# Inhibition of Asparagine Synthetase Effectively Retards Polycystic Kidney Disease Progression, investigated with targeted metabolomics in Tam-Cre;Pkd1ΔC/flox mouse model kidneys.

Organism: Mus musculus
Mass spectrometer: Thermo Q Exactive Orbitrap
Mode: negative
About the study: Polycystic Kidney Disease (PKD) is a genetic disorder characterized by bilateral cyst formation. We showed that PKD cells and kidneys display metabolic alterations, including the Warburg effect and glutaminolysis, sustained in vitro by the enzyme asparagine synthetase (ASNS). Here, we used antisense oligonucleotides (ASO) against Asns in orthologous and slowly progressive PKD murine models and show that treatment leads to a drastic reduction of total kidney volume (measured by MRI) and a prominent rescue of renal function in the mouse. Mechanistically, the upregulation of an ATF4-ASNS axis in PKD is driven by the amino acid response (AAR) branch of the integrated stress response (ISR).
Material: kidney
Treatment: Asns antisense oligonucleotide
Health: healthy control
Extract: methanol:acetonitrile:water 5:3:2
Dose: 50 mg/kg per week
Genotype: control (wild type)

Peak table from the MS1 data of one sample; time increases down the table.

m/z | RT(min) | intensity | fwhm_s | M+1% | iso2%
390.195 | 1.85 | 6.3e4 | 1 | - | -
385.223 | 1.85 | 6.5e5 | 1 | 22 | -
313.129 | 1.85 | 6.0e5 | 1 | 23 | -
302.073 | 1.85 | 5.9e5 | 5 | 6 | -
426.968 | 1.85 | 3.6e5 | 1 | - | -
359.135 | 1.85 | 3.3e5 | 1 | - | -
345.050 | 1.85 | 2.9e5 | 8 | - | -
300.043 | 1.85 | 2.4e5 | 4 | - | -
349.106 | 1.85 | 1.7e5 | 1 | - | -
376.125 | 1.85 | 1.1e5 | 1 | - | -
417.249 | 1.85 | 8.7e4 | 1 | - | -
382.198 | 1.85 | 8.4e4 | 1 | - | -
225.113 | 1.85 | 6.6e4 | 6 | - | -
443.141 | 1.86 | 6.8e5 | 5 | 21 | 15
333.111 | 1.86 | 6.2e5 | 1 | 14 | 28
301.096 | 1.86 | 5.1e5 | 5 | 9 | -
273.153 | 1.86 | 2.8e5 | 2 | - | -
194.906 | 1.86 | 2.4e5 | 5 | - | -
276.054 | 1.86 | 2.1e5 | 4 | - | -
373.150 | 1.86 | 2.0e5 | 2 | - | -
257.103 | 1.86 | 1.3e5 | 3 | - | -
317.161 | 1.86 | 1.3e5 | 6 | - | -
271.119 | 1.86 | 1.2e5 | 4 | - | -
163.061 | 1.86 | 1.0e5 | 1 | - | -
341.000 | 1.86 | 9.6e4 | 4 | - | -
255.160 | 1.86 | 9.5e4 | 5 | - | -
155.071 | 1.86 | 9.0e4 | 14 | - | -
222.067 | 1.86 | 8.4e4 | 5 | - | -
397.059 | 1.86 | 8.0e4 | 1 | - | -
360.130 | 1.86 | 7.3e4 | 1 | - | -
367.032 | 1.86 | 6.8e4 | 4 | - | -
539.681 | 1.86 | 6.8e4 | 1 | - | -
300.098 | 1.86 | 5.9e5 | 5 | - | -
121.030 | 1.86 | 3.6e5 | 4 | - | -
352.188 | 1.86 | 3.0e5 | 2 | - | -
366.203 | 1.86 | 1.5e5 | 2 | - | -
369.178 | 1.86 | 1.3e5 | 2 | - | -
342.159 | 1.86 | 1.0e5 | 1 | - | -
553.338 | 1.87 | 3.0e5 | 1 | 25 | -
301.158 | 1.87 | 1.8e5 | 1 | - | -
251.114 | 1.87 | 1.7e5 | 2 | - | -
307.065 | 1.87 | 1.1e5 | 5 | - | -
259.155 | 1.87 | 1.0e5 | 4 | - | -
281.088 | 1.87 | 9.4e4 | 5 | - | -
424.118 | 1.87 | 8.2e4 | 1 | - | -
82.041 | 1.87 | 7.5e4 | 3 | - | -
303.073 | 1.87 | 7.2e4 | 3 | - | -
337.009 | 1.87 | 6.9e4 | 3 | - | -
205.107 | 1.87 | 6.8e4 | 4 | - | -
287.080 | 1.87 | 6.3e5 | 5 | 11 | -
117.929 | 1.87 | 6.0e5 | 3 | - | -
112.986 | 1.87 | 5.9e5 | 7 | - | -
221.067 | 1.87 | 5.8e5 | 5 | - | -
114.934 | 1.87 | 3.0e5 | 6 | - | -
412.966 | 1.87 | 2.6e5 | 1 | - | -
267.073 | 1.87 | 2.4e5 | 5 | - | -
368.976 | 1.87 | 2.0e5 | 1 | - | -
340.002 | 1.87 | 2.0e5 | 4 | - | -
335.226 | 1.87 | 1.7e5 | 3 | - | -
327.164 | 1.87 | 1.6e5 | 2 | - | -
339.163 | 1.87 | 1.6e5 | 2 | - | -
159.939 | 1.87 | 1.2e5 | 8 | - | -
326.122 | 1.87 | 1.1e5 | 2 | - | -
135.045 | 1.87 | 1.0e5 | 2 | - | -
333.156 | 1.87 | 9.9e4 | 3 | - | -
278.051 | 1.87 | 7.9e4 | 4 | - | -
303.181 | 1.87 | 6.8e4 | 4 | - | -
237.117 | 1.88 | 4.2e5 | 1 | - | -
287.169 | 1.88 | 2.8e5 | 2 | 16 | -
271.155 | 1.88 | 1.9e5 | 6 | - | -
113.061 | 1.88 | 1.0e5 | 4 | - | -
321.081 | 1.88 | 1.0e5 | 5 | - | -
485.682 | 1.88 | 9.9e4 | 1 | - | -
261.026 | 1.88 | 8.6e4 | 4 | - | -
143.108 | 1.88 | 8.4e4 | 2 | - | -
242.074 | 1.88 | 7.0e4 | 6 | - | -
121.030 | 1.88 | 5.6e5 | 1 | - | -
146.025 | 1.88 | 3.8e5 | 2 | - | -
129.092 | 1.88 | 1.7e5 | 2 | - | -
319.195 | 1.88 | 1.3e5 | 6 | - | -
301.103 | 1.88 | 1.3e5 | 6 | - | -
321.156 | 1.88 | 7.8e4 | 3 | - | -
132.868 | 1.88 | 7.3e4 | 4 | - | -
361.187 | 1.88 | 6.3e4 | 4 | - | -
269.132 | 1.88 | 6.2e4 | 1 | - | -
307.195 | 1.88 | 7.8e5 | 2 | - | -
117.929 | 1.88 | 6.2e5 | 2 | - | -
293.143 | 1.88 | 5.7e5 | 1 | - | -
392.211 | 1.88 | 4.3e5 | 2 | 20 | -
265.130 | 1.88 | 3.7e5 | 2 | - | -
83.025 | 1.88 | 3.5e5 | 7 | - | -
515.681 | 1.88 | 2.3e5 | 1 | 45 | -
305.032 | 1.88 | 1.9e5 | 5 | - | -
215.092 | 1.88 | 1.2e5 | 6 | - | -
318.174 | 1.88 | 1.1e5 | 1 | - | -
297.065 | 1.88 | 8.4e4 | 5 | - | -
355.195 | 1.88 | 8.2e4 | 3 | - | -
191.119 | 1.88 | 7.3e4 | 2 | - | -
263.169 | 1.89 | 4.2e5 | 2 | - | -
295.137 | 1.89 | 2.6e5 | 2 | - | -
515.253 | 1.89 | 1.8e5 | 1 | 27 | -
135.045 | 1.89 | 1.7e5 | 2 | - | -
353.179 | 1.89 | 1.3e5 | 2 | - | -
446.170 | 1.89 | 1.3e5 | 3 | - | -
379.216 | 1.89 | 8.6e4 | 1 | - | -
94.981 | 1.89 | 8.5e4 | 6 | - | -
221.128 | 1.89 | 8.3e4 | 2 | - | -
429.213 | 1.89 | 7.1e4 | 3 | - | -
160.936 | 1.89 | 4.9e5 | 7 | - | -
255.010 | 1.89 | 4.7e5 | 2 | - | -
240.994 | 1.89 | 4.0e5 | 2 | - | -
201.113 | 1.89 | 1.9e5 | 2 | - | -
373.187 | 1.89 | 1.5e5 | 4 | - | -
341.179 | 1.89 | 1.4e5 | 2 | - | -
419.151 | 1.89 | 1.3e5 | 4 | - | -
573.292 | 1.89 | 1.1e5 | 1 | - | -
343.158 | 1.89 | 8.6e4 | 2 | - | -
329.288 | 1.89 | 7.6e4 | 2 | - | -
153.092 | 1.89 | 6.7e4 | 2 | - | -
335.171 | 1.89 | 6.5e4 | 2 | - | -
201.150 | 1.90 | 2.2e5 | 4 | - | -
482.261 | 1.90 | 2.0e5 | 1 | - | -
241.145 | 1.90 | 1.8e5 | 4 | - | -
403.234 | 1.90 | 1.3e5 | 2 | - | -
345.106 | 1.90 | 1.3e5 | 2 | - | -
225.150 | 1.90 | 8.3e4 | 4 | - | -
299.132 | 1.90 | 7.3e4 | 2 | - | -
161.100 | 1.90 | 5.3e5 | 9 | - | -
436.283 | 1.90 | 2.9e5 | 4 | 34 | -
253.145 | 1.90 | 2.9e5 | 1 | - | -
283.137 | 1.90 | 2.3e5 | 1 | - | -
310.164 | 1.90 | 1.5e5 | 2 | - | -
359.171 | 1.90 | 1.3e5 | 8 | - | -
301.184 | 1.90 | 1.3e5 | 2 | - | -
304.213 | 1.90 | 1.3e5 | 1 | - | -
197.118 | 1.90 | 8.4e4 | 7 | - | -
221.114 | 1.90 | 6.4e4 | 4 | - | -
283.104 | 1.91 | 5.1e5 | 10 | - | -
418.227 | 1.91 | 4.8e5 | 2 | 45 | -
359.066 | 1.91 | 3.6e5 | 7 | - | -
246.153 | 1.91 | 2.5e5 | 1 | - | -
329.233 | 1.91 | 1.5e5 | 2 | - | -
417.102 | 1.91 | 1.3e5 | 1 | - | -
301.129 | 1.91 | 1.1e5 | 6 | - | -
171.139 | 1.91 | 9.6e4 | 3 | - | -
363.221 | 1.91 | 8.2e4 | 1 | - | -
577.358 | 1.91 | 7.4e5 | 1 | 27 | 109
520.368 | 1.91 | 5.4e5 | 1 | - | -
165.041 | 1.91 | 4.7e5 | 1 | - | -
796.517 | 1.91 | 4.0e5 | 1 | 28 | -
534.984 | 1.91 | 2.2e5 | 1 | - | -
225.062 | 1.91 | 1.5e5 | 1 | - | -
387.202 | 1.91 | 1.5e5 | 4 | - | -
315.145 | 1.91 | 1.4e5 | 4 | - | -
361.145 | 1.91 | 1.2e5 | 1 | - | -
161.936 | 1.91 | 9.5e4 | 4 | - | -
193.087 | 1.91 | 7.4e4 | 3 | - | -
69.296 | 1.92 | 6.0e5 | 2 | - | -
661.366 | 1.92 | 5.4e5 | 2 | 48 | -
79.958 | 1.92 | 3.7e5 | 3 | - | -
199.134 | 1.92 | 3.2e5 | 2 | - | -
515.290 | 1.92 | 2.4e5 | 1 | - | -
406.227 | 1.92 | 2.2e5 | 2 | - | -
607.480 | 1.92 | 2.2e5 | 2 | - | -
685.457 | 1.92 | 2.2e5 | 1 | - | -
567.376 | 1.92 | 2.0e5 | 1 | - | -
476.979 | 1.92 | 1.4e5 | 1 | - | -
69.296 | 1.92 | 1.1e5 | 1 | - | -
762.584 | 1.92 | 1.1e5 | 2 | - | -
643.289 | 1.92 | 5.6e5 | 1 | 42 | -
595.289 | 1.92 | 5.0e5 | 1 | 39 | -
540.367 | 1.92 | 4.5e5 | 3 | - | -
309.153 | 1.92 | 4.0e5 | 2 | 26 | -
575.345 | 1.92 | 3.7e5 | 1 | - | -
216.854 | 1.92 | 3.7e5 | 6 | - | -
375.115 | 1.92 | 3.6e5 | 2 | - | -
568.268 | 1.92 | 3.5e5 | 1 | - | -
565.321 | 1.92 | 3.2e5 | 1 | - | -
135.895 | 1.92 | 2.2e5 | 3 | - | -
244.138 | 1.92 | 2.2e5 | 2 | - | -
253.051 | 1.92 | 1.8e5 | 1 | - | -
313.114 | 1.92 | 1.4e5 | 6 | - | -
748.569 | 1.92 | 1.1e5 | 11 | - | -
137.892 | 1.92 | 1.1e5 | 3 | - | -
183.012 | 1.92 | 1.0e5 | 3 | - | -
577.236 | 1.92 | 9.8e4 | 1 | - | -
331.176 | 1.92 | 6.9e4 | 5 | - | -
544.268 | 1.93 | 6.5e5 | 2 | 30 | -
444.242 | 1.93 | 4.2e5 | 2 | 34 | -
129.092 | 1.93 | 3.7e5 | 4 | - | -
263.165 | 1.93 | 3.5e5 | 1 | - | -
307.159 | 1.93 | 2.6e5 | 1 | - | -
397.078 | 1.93 | 1.8e5 | 1 | - | -
433.245 | 1.93 | 1.6e5 | 2 | - | -
520.268 | 1.93 | 1.4e5 | 2 | - | -
527.355 | 1.93 | 7.5e4 | 2 | - | -
66.287 | 1.93 | 4.1e5 | 1 | - | -
587.307 | 1.93 | 3.4e5 | 1 | 24 | -
649.330 | 1.93 | 2.3e5 | 1 | - | -
208.105 | 1.93 | 1.9e5 | 9 | - | -
